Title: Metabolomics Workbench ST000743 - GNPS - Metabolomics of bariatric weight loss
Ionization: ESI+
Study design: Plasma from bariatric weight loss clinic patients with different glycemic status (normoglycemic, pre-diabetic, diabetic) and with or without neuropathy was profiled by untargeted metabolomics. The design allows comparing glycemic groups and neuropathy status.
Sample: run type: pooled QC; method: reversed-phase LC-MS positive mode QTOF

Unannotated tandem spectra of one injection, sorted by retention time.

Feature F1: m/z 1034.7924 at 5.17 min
top, over 70%: 697.5275 | high, 30 to 70%: 643.2958 / 1034.8043 | mid, 10 to 30%: 413.2644 / 414.2570 / 644.2721 / 644.3005 | low, up to 10%: 413.2851 / 698.5399 / 973.8997

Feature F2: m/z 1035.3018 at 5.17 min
top, over 70%: 1035.2988 | high, 30 to 70%: 697.5355 | mid, 10 to 30%: 638.4414 / 698.5007 / 698.5449 | low, up to 10%: 413.2723 / 415.2890 / 697.4901 / 824.5807 / 975.4706

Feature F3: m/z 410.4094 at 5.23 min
top, over 70%: 393.2966 | high, 30 to 70%: 59.0629 / 132.1454 / 149.0251 | mid, 10 to 30%: 150.0271 / 151.0258 / 168.0352 / 280.1684 | low, up to 10%: 169.0424

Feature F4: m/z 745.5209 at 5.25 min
top, over 70%: 713.4958 | high, 30 to 70%: 642.4234 / 745.5239 | mid, 10 to 30%: 184.0724 / 219.1747 / 540.4819 / 687.5316 | low, up to 10%: 633.3542 / 687.5581 / 713.4575

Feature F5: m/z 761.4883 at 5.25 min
top, over 70%: 703.5692 | mid, 10 to 30%: 184.0736 / 219.1746 / 702.5645 / 723.5421 / 761.4907 | low, up to 10%: 185.0763 / 688.3969 / 731.5323 / 744.4660

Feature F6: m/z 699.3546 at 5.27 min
top, over 70%: 184.0739 / 640.4526 / 682.4089 | high, 30 to 70%: 516.4534 / 601.5126 | mid, 10 to 30%: 59.0614 / 516.4822 / 639.1689 / 682.3879 / 697.5343

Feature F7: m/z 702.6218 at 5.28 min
top, over 70%: 184.0730 | high, 30 to 70%: 185.0758 | mid, 10 to 30%: 684.5558 | low, up to 10%: 86.0972 / 124.9999 / 700.3265

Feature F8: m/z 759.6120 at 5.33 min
top, over 70%: 701.5635 | mid, 10 to 30%: 184.0734

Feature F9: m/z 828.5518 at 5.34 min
top, over 70%: 810.6042 | high, 30 to 70%: 184.0731

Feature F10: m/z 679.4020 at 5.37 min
top, over 70%: 184.0731 | high, 30 to 70%: 59.0622 / 185.0765 / 621.3467 | mid, 10 to 30%: 186.0762

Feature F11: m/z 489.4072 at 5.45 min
top, over 70%: 489.4027 | mid, 10 to 30%: 59.0619 | low, up to 10%: 364.3524 / 364.3597 / 431.3458

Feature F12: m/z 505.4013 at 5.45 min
top, over 70%: 505.4043 | high, 30 to 70%: 59.0631 | mid, 10 to 30%: 470.3509 | low, up to 10%: 447.3898

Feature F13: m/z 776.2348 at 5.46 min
top, over 70%: 776.2372 | high, 30 to 70%: 355.0705 / 371.1031 | mid, 10 to 30%: 281.0512 / 341.0174 / 429.0898 / 445.1217 / 503.1078 / 741.1986 | low, up to 10%: 519.1378

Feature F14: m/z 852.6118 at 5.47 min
top, over 70%: 834.5977 / 852.6099 | mid, 10 to 30%: 184.0725 | low, up to 10%: 575.5028 / 669.5420 / 712.5449 / 793.5239

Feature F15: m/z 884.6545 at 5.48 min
top, over 70%: 808.5860 / 826.6010 | high, 30 to 70%: 802.5331 / 884.6412 | mid, 10 to 30%: 184.0731 / 824.4849 | low, up to 10%: 283.0232 / 711.5566 / 712.5612 / 743.4622

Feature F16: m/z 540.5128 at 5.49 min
top, over 70%: 540.5126 | low, up to 10%: 59.0607 / 59.0681 / 235.0989 / 464.4573 / 473.4294 / 487.4355 / 505.5051 / 523.4288 / 523.4471

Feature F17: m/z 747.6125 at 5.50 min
top, over 70%: 689.5630 | high, 30 to 70%: 747.6069 | mid, 10 to 30%: 184.0728 | low, up to 10%: 301.1403

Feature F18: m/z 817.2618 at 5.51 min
top, over 70%: 817.2640 | mid, 10 to 30%: 219.1750 | low, up to 10%: 59.0621 / 179.1060 / 184.0735 / 526.2775 / 688.4000 / 759.5628 / 800.4937 / 800.5486

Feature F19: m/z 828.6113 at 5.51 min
top, over 70%: 810.6053 | mid, 10 to 30%: 184.0724 | low, up to 10%: 551.5055 / 645.4671 / 768.4846 / 769.4745

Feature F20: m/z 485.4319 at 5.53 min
top, over 70%: 485.4355 | mid, 10 to 30%: 59.0626 | low, up to 10%: 165.0850 / 184.0726 / 256.2726 / 384.3426 / 450.4544 / 468.3974 / 468.4646 / 483.8665

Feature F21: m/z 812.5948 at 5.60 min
top, over 70%: 754.5397 | high, 30 to 70%: 812.5956 | mid, 10 to 30%: 184.0729 | low, up to 10%: 752.5162 / 794.6105

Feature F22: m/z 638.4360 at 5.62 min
top, over 70%: 621.3076 / 638.4342 | mid, 10 to 30%: 88.1124 / 509.1846 / 565.2482 | low, up to 10%: 223.0502 / 271.2068 / 279.1191 / 335.1829 / 453.1270

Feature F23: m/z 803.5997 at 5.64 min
top, over 70%: 219.1739 / 220.1771 | high, 30 to 70%: 786.5349 | mid, 10 to 30%: 221.1802 | low, up to 10%: 184.0737 / 203.1422 / 620.4724 / 730.4702 / 744.4678 / 800.9919

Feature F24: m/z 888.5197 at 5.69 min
top, over 70%: 830.5704 | mid, 10 to 30%: 611.5400 / 806.5083 | low, up to 10%: 184.0733 / 628.5399 / 757.5557 / 803.5415 / 871.5760

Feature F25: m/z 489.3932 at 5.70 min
top, over 70%: 489.3977 | high, 30 to 70%: 429.3754 | mid, 10 to 30%: 177.0902 | low, up to 10%: 131.0861 / 149.0954 / 165.0909 / 191.1431 / 359.3005 / 401.3771 / 411.3590

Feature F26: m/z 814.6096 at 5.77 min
top, over 70%: 756.5569 | mid, 10 to 30%: 184.0729 / 814.6074

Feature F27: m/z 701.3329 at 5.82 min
top, over 70%: 184.0711 | low, up to 10%: 683.5713

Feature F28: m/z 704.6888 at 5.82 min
top, over 70%: 184.0727 | high, 30 to 70%: 185.0751 | mid, 10 to 30%: 686.5703 | low, up to 10%: 86.0975 / 124.9996 / 184.9619 / 627.4897 / 702.3349

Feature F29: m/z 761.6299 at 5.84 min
top, over 70%: 703.5773 | mid, 10 to 30%: 184.0732 / 761.6266

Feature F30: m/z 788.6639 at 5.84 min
top, over 70%: 647.5056 | high, 30 to 70%: 184.0727 | mid, 10 to 30%: 703.5751 / 730.5485 | low, up to 10%: 86.0965 / 198.0863 / 603.5297 / 717.5964 / 728.5794 / 780.5649

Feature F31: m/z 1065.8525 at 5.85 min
top, over 70%: 703.5761 | high, 30 to 70%: 725.5624 / 1065.8473 | mid, 10 to 30%: 184.0727 | low, up to 10%: 542.5012 / 666.4779 / 704.5710

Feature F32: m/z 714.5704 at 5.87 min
top, over 70%: 573.4872 | high, 30 to 70%: 703.5776 | mid, 10 to 30%: 184.0737 / 666.4835 | low, up to 10%: 542.4942

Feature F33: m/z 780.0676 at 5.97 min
top, over 70%: 184.0728 | mid, 10 to 30%: 596.4731 / 720.4748 | low, up to 10%: 502.3274 / 595.4762 / 597.4736 / 721.4736 / 752.5778 / 753.5884 / 754.5839

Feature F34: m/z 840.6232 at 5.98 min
top, over 70%: 782.5736 | mid, 10 to 30%: 184.0732 / 840.6248

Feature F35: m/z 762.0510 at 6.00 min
top, over 70%: 762.0467 | mid, 10 to 30%: 703.5783 | low, up to 10%: 184.0731 / 478.3274 / 500.3172 / 502.3320 / 546.5301 / 599.5010 / 725.5682 / 735.6096

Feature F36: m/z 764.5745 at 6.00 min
top, over 70%: 623.5048 | high, 30 to 70%: 706.5388 | mid, 10 to 30%: 184.0732 | low, up to 10%: 337.2750 / 579.5386

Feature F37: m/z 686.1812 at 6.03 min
top, over 70%: 686.1873 | high, 30 to 70%: 355.0722 / 371.1010 | mid, 10 to 30%: 281.0495 / 391.2862 / 429.0979 | low, up to 10%: 149.0234 / 223.0621 / 267.0007 / 297.0897

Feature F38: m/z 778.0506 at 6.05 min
top, over 70%: 732.5572 | mid, 10 to 30%: 184.0723 / 778.0446 | low, up to 10%: 595.4778 / 668.5085 / 719.4745 / 727.5773 / 751.5582 / 751.5982 / 769.4739

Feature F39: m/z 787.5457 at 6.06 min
top, over 70%: 729.5955 | high, 30 to 70%: 184.0730 | mid, 10 to 30%: 727.5706 | low, up to 10%: 185.0751 / 186.0811 / 604.5039 / 668.5097 / 728.4839 / 732.5704 / 785.0918

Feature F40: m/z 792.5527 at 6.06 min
top, over 70%: 792.5599 | high, 30 to 70%: 603.5353 / 734.5619 | low, up to 10%: 184.0731 / 609.4881 / 733.4789 / 733.5558 / 754.5422 / 755.5446 / 775.5505

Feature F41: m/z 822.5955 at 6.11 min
top, over 70%: 822.6007 | mid, 10 to 30%: 184.0724 / 764.5627 | low, up to 10%: 763.4797 / 792.5508 / 806.5715

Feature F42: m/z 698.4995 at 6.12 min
top, over 70%: 681.4753 | high, 30 to 70%: 698.5054 | mid, 10 to 30%: 119.0853 | low, up to 10%: 547.4037 / 561.3859

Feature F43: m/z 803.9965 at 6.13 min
top, over 70%: 184.0738 / 782.5780 / 783.5791 | mid, 10 to 30%: 185.0780 / 745.4864 / 784.5725 | low, up to 10%: 599.5108 / 603.5381 / 621.4901 / 758.5790

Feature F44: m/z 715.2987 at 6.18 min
top, over 70%: 574.4994 | high, 30 to 70%: 184.0719 | mid, 10 to 30%: 573.5049 | low, up to 10%: 184.0867 / 185.0823 / 573.4786

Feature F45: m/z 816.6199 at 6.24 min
top, over 70%: 758.5730 | mid, 10 to 30%: 184.0730 / 816.6218

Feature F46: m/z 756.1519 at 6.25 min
top, over 70%: 184.0728 | low, up to 10%: 124.9968 / 166.0671 / 185.0762

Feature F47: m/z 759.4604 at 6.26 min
top, over 70%: 184.0725 | high, 30 to 70%: 185.0749 | mid, 10 to 30%: 124.9996 / 757.1549 | low, up to 10%: 86.0972 / 184.8559 / 184.9620 / 496.3411 / 497.3440 / 576.5078

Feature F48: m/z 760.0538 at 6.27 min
top, over 70%: 184.0725 | high, 30 to 70%: 185.0753 | low, up to 10%: 86.0969 / 124.9995 / 186.0771 / 757.1509

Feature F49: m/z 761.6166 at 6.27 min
top, over 70%: 184.0726 | high, 30 to 70%: 185.0758 / 186.0774 | low, up to 10%: 124.9993 / 187.0802 / 759.1533

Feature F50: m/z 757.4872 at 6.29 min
top, over 70%: 184.0730 | mid, 10 to 30%: 185.0762 | low, up to 10%: 124.9999 / 186.0775 / 478.3192 / 755.1416

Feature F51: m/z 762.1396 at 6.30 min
top, over 70%: 184.0733 | high, 30 to 70%: 185.0755 / 186.0774 | low, up to 10%: 124.9999 / 187.0809 / 758.5731 / 759.5851

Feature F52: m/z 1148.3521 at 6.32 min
top, over 70%: 758.5729 / 780.5532 | high, 30 to 70%: 1148.3403 | mid, 10 to 30%: 808.5892 | low, up to 10%: 184.0737 / 721.4864 / 721.5134 / 759.5596 / 759.5837 / 781.5669

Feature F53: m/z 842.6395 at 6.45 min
top, over 70%: 784.5881 | mid, 10 to 30%: 184.0727 / 842.6422

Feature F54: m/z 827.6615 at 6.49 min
top, over 70%: 827.6655 | mid, 10 to 30%: 184.0733 | low, up to 10%: 463.3261 / 463.3569 / 465.3361 / 768.5814 / 769.5896 / 796.6008 / 809.6370 / 809.6652

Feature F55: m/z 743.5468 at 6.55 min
top, over 70%: 184.0732 / 602.5243 | mid, 10 to 30%: 185.0765 | low, up to 10%: 124.9996 / 481.3452 / 502.3295 / 503.3317 / 601.5216 / 741.2046

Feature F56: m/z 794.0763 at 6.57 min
top, over 70%: 184.0738 | mid, 10 to 30%: 185.0764 / 735.5754 | low, up to 10%: 124.9998 / 611.5005 / 652.5400 / 735.4849 / 736.5727 / 785.5999 / 794.0676

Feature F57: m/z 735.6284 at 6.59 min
top, over 70%: 184.0726 | high, 30 to 70%: 185.0755 | low, up to 10%: 86.0972 / 124.9996 / 497.3436 / 733.2311

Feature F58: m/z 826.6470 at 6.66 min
top, over 70%: 768.5887 | high, 30 to 70%: 826.6362 | mid, 10 to 30%: 184.0734 | low, up to 10%: 808.6630

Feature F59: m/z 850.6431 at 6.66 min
top, over 70%: 792.5899 | high, 30 to 70%: 763.6021 | mid, 10 to 30%: 184.0733 | low, up to 10%: 577.5093 / 761.5919 / 762.5866 / 782.5431 / 782.5875 / 791.5135

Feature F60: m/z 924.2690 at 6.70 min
top, over 70%: 924.2698 | mid, 10 to 30%: 355.0715 / 371.1037 / 429.0901 / 445.1227 / 889.2369 | low, up to 10%: 281.0514 / 341.0196 / 503.1069 / 519.1406

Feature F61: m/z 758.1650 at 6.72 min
top, over 70%: 184.0731 | low, up to 10%: 125.0001 / 185.0753

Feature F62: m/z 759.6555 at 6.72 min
top, over 70%: 184.0733 | mid, 10 to 30%: 185.0755 | low, up to 10%: 124.9995 / 186.0775 / 757.1690

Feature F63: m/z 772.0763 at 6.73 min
top, over 70%: 184.0731 | high, 30 to 70%: 760.5843 / 761.5925 | mid, 10 to 30%: 185.0767 / 772.0782 | low, up to 10%: 124.9992 / 599.5034 / 600.5059 / 723.4971 / 724.5016

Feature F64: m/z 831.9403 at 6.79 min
top, over 70%: 649.5193 / 810.6021 / 811.6063 | high, 30 to 70%: 184.0735 / 772.5665 / 773.5111 | mid, 10 to 30%: 648.5717 / 773.5983 / 812.6074 | low, up to 10%: 185.0759

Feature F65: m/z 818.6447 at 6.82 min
top, over 70%: 184.0726 / 760.5898 | high, 30 to 70%: 810.5989 | mid, 10 to 30%: 786.6061

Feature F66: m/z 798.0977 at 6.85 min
top, over 70%: 786.6021 / 787.6113 | high, 30 to 70%: 184.0732 | mid, 10 to 30%: 749.5139 / 750.5273 / 798.0909 | low, up to 10%: 502.3214 / 603.5339 / 625.5190 / 626.5321

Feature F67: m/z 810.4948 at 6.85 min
top, over 70%: 184.0725 | mid, 10 to 30%: 808.0178 | low, up to 10%: 86.0975 / 124.9994 / 184.8551 / 184.9614 / 185.1669 / 506.3616 / 524.3734 / 526.3304

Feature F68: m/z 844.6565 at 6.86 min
top, over 70%: 786.6050 | mid, 10 to 30%: 184.0742 / 844.6544

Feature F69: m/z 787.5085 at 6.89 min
top, over 70%: 184.0728 | high, 30 to 70%: 185.0751 | mid, 10 to 30%: 124.9999 / 785.0968 | low, up to 10%: 86.0974 / 184.8564 / 184.9620 / 524.3721 / 525.3755 / 604.5370

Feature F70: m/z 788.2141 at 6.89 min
top, over 70%: 184.0733 | mid, 10 to 30%: 185.0764 | low, up to 10%: 86.0974 / 125.0001 / 186.0777 / 785.0963 / 786.0908

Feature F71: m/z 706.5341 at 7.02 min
top, over 70%: 565.5206 / 706.5444 | low, up to 10%: 184.0720 / 283.2633 / 361.2692 / 385.2643 / 385.2841 / 671.4980 / 689.5106 / 704.2992

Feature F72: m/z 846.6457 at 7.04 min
top, over 70%: 846.6437 | mid, 10 to 30%: 184.0741 / 788.6087 | low, up to 10%: 787.5396 / 787.6053

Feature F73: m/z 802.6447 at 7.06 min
top, over 70%: 184.0730 / 744.5922 | mid, 10 to 30%: 185.0774 | low, up to 10%: 186.0774 / 661.5530 / 769.5824 / 774.6099 / 775.6133

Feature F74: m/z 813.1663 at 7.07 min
top, over 70%: 184.0726 | mid, 10 to 30%: 185.0755 | low, up to 10%: 86.0970 / 124.9994 / 524.3708 / 810.0281 / 811.0277

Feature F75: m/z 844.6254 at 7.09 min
top, over 70%: 786.6026 / 844.6295 | mid, 10 to 30%: 184.0724 | low, up to 10%: 785.5408

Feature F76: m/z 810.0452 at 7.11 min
top, over 70%: 184.0731 | low, up to 10%: 626.5256 / 750.5240

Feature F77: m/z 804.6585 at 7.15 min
top, over 70%: 746.6070 | high, 30 to 70%: 804.6580 | mid, 10 to 30%: 184.0719 | low, up to 10%: 762.5998

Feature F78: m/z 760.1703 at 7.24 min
top, over 70%: 184.0726 | low, up to 10%: 124.9994 / 185.0759

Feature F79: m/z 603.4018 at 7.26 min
top, over 70%: 603.5078 / 603.5926 | high, 30 to 70%: 603.2782 | low, up to 10%: 603.5330 / 603.6220

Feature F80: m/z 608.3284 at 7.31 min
top, over 70%: 573.4900 / 608.3268 | mid, 10 to 30%: 313.2750 / 335.2581 / 591.5002 | low, up to 10%: 243.2117 / 261.2200 / 280.1216 / 311.2596 / 337.2731

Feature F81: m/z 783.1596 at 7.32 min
top, over 70%: 184.0722 | mid, 10 to 30%: 724.5430 | low, up to 10%: 185.0749 / 600.5018 / 641.5792 / 642.5663

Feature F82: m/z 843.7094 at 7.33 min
top, over 70%: 785.6561 | mid, 10 to 30%: 184.0732 | low, up to 10%: 787.6082

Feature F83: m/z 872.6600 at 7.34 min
top, over 70%: 872.6598 | high, 30 to 70%: 814.6362 | mid, 10 to 30%: 184.0730 | low, up to 10%: 785.6500 / 789.6166

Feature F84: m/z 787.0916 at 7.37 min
top, over 70%: 184.0734 | mid, 10 to 30%: 185.0765 | low, up to 10%: 124.9994 / 768.6487

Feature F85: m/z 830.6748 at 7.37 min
top, over 70%: 772.6169 | mid, 10 to 30%: 184.0731 | low, up to 10%: 689.5944

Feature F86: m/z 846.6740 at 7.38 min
top, over 70%: 788.6186 | mid, 10 to 30%: 184.0732

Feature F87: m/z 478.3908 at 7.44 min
top, over 70%: 88.1123 / 478.3932

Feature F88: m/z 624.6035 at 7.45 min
top, over 70%: 624.6042 | mid, 10 to 30%: 327.2578 / 491.4228 / 589.5121 / 606.6089 | low, up to 10%: 59.0623 / 325.2394 / 547.4586 / 589.4739 / 607.4939

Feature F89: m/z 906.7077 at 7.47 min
top, over 70%: 848.6565 | mid, 10 to 30%: 906.7042 | low, up to 10%: 184.0735

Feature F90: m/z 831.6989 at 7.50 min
top, over 70%: 831.6985 | mid, 10 to 30%: 184.0737 / 773.6566 | low, up to 10%: 813.6888

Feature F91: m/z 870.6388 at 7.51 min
top, over 70%: 870.6429 | high, 30 to 70%: 812.6193 | mid, 10 to 30%: 811.5693 | low, up to 10%: 184.0737 / 687.5754

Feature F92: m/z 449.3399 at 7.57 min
top, over 70%: 449.3384 | high, 30 to 70%: 59.0620 / 419.3118 | mid, 10 to 30%: 410.3045 | low, up to 10%: 162.9442 / 222.0204 / 262.2459 / 419.7954

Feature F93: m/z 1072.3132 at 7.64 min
top, over 70%: 1072.3101 | mid, 10 to 30%: 355.0736 / 371.1007 | low, up to 10%: 281.0518 / 429.0864 / 445.1256 / 503.1089 / 663.4587 / 1037.2563 / 1037.2982

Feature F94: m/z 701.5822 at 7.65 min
top, over 70%: 701.5850 | mid, 10 to 30%: 184.0709 | low, up to 10%: 59.0631 / 337.2693 / 369.3418 / 369.3568 / 581.5414

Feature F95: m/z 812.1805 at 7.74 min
top, over 70%: 184.0728 | high, 30 to 70%: 753.5687 / 787.6752 / 788.6785 / 809.6557 / 810.6554 | mid, 10 to 30%: 628.5903 / 629.5514 / 752.5848 / 776.5901

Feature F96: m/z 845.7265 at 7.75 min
top, over 70%: 787.6743 | mid, 10 to 30%: 184.0733 / 845.7242

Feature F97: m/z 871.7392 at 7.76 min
top, over 70%: 813.6893 | mid, 10 to 30%: 184.0732 / 871.7393

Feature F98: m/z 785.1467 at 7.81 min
top, over 70%: 184.0732 | high, 30 to 70%: 767.6629 | mid, 10 to 30%: 264.2694 / 605.6058 / 766.6580 | low, up to 10%: 185.0770 / 586.6060 / 587.5931 / 604.6010 / 726.5156

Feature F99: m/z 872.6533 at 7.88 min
top, over 70%: 872.6566 | high, 30 to 70%: 814.6930 | mid, 10 to 30%: 813.5734 | low, up to 10%: 184.0729 / 689.5868 / 813.6907

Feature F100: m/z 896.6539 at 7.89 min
top, over 70%: 896.6582 | mid, 10 to 30%: 836.6738 / 837.5797 | low, up to 10%: 301.1391 / 302.1477 / 617.5117 / 618.5250 / 713.5804 / 838.6318 / 838.6783

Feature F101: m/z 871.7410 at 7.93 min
top, over 70%: 813.6863 | high, 30 to 70%: 871.7319 | mid, 10 to 30%: 184.0730 | low, up to 10%: 811.6763

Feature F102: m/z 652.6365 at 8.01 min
top, over 70%: 652.6369 | high, 30 to 70%: 355.2843 | mid, 10 to 30%: 379.2883 / 547.4748 / 575.5099 / 617.5484 | low, up to 10%: 59.0621 / 435.3514 / 519.4468 / 634.6270

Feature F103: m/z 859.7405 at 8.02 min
top, over 70%: 801.6865 | mid, 10 to 30%: 184.0723 / 859.7313

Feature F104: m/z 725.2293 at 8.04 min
top, over 70%: 643.5347 | mid, 10 to 30%: 725.2326 | low, up to 10%: 59.0632 / 327.2365 / 542.5006 / 665.4478 / 665.4799 / 665.5078 / 666.4766 / 666.4970

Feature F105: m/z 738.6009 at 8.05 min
top, over 70%: 738.6113 | high, 30 to 70%: 369.3541 | mid, 10 to 30%: 577.5125 | low, up to 10%: 119.0280 / 317.2136 / 465.3516 / 465.3813 / 577.5391 / 580.5364 / 580.5640

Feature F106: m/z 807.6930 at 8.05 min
top, over 70%: 807.6913 | mid, 10 to 30%: 748.6215 | low, up to 10%: 184.0720 / 600.6039 / 624.5034 / 624.5748 / 624.6313 / 643.5233 / 748.5017 / 748.5536

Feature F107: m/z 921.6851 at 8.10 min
top, over 70%: 643.5294 | high, 30 to 70%: 921.6894 | mid, 10 to 30%: 301.1419

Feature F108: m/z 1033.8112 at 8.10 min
top, over 70%: 643.5284 | high, 30 to 70%: 1033.8030 | mid, 10 to 30%: 413.2676 | low, up to 10%: 642.5712

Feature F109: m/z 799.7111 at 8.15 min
top, over 70%: 781.6786 | high, 30 to 70%: 619.6204 | low, up to 10%: 184.0738 / 250.2511 / 264.2691 / 265.2729 / 601.6150 / 618.6193 / 637.6301 / 740.5665

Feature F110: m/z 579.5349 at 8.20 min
top, over 70%: 301.1422 | high, 30 to 70%: 579.5363

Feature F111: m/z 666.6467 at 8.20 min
top, over 70%: 666.6441 | mid, 10 to 30%: 631.5636 / 648.6311 | low, up to 10%: 59.0635 / 264.2651 / 282.2763 / 300.2908 / 337.2771 / 369.3398 / 630.6147

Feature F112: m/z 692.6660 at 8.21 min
top, over 70%: 692.6687 | high, 30 to 70%: 414.2724 | mid, 10 to 30%: 301.1425 / 413.2676 | low, up to 10%: 59.0629 / 302.1419 / 577.5246 / 616.6005 / 657.3585 / 657.5695

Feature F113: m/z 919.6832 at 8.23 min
top, over 70%: 837.6826 / 919.6863 | mid, 10 to 30%: 778.6133 | low, up to 10%: 654.6131

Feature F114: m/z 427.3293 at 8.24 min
top, over 70%: 427.3289 | mid, 10 to 30%: 162.9467 / 264.2690 / 418.3217 | low, up to 10%: 136.9308 / 185.1150 / 222.0225 / 344.9880 / 383.1773 / 418.3445

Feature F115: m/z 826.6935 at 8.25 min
top, over 70%: 815.7028 | mid, 10 to 30%: 184.0725 / 654.6133 / 778.6145 | low, up to 10%: 767.6034 / 768.6140 / 779.6256 / 797.6799 / 816.7037

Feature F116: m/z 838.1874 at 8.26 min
top, over 70%: 778.6114 / 779.6148 | high, 30 to 70%: 654.6159 / 655.6194 / 838.1859

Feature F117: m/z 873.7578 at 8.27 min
top, over 70%: 815.7031 | mid, 10 to 30%: 184.0728 / 873.7527

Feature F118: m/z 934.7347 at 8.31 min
top, over 70%: 934.7254 | high, 30 to 70%: 876.6857 | mid, 10 to 30%: 656.5978 | low, up to 10%: 184.0735 / 874.6504 / 899.7278
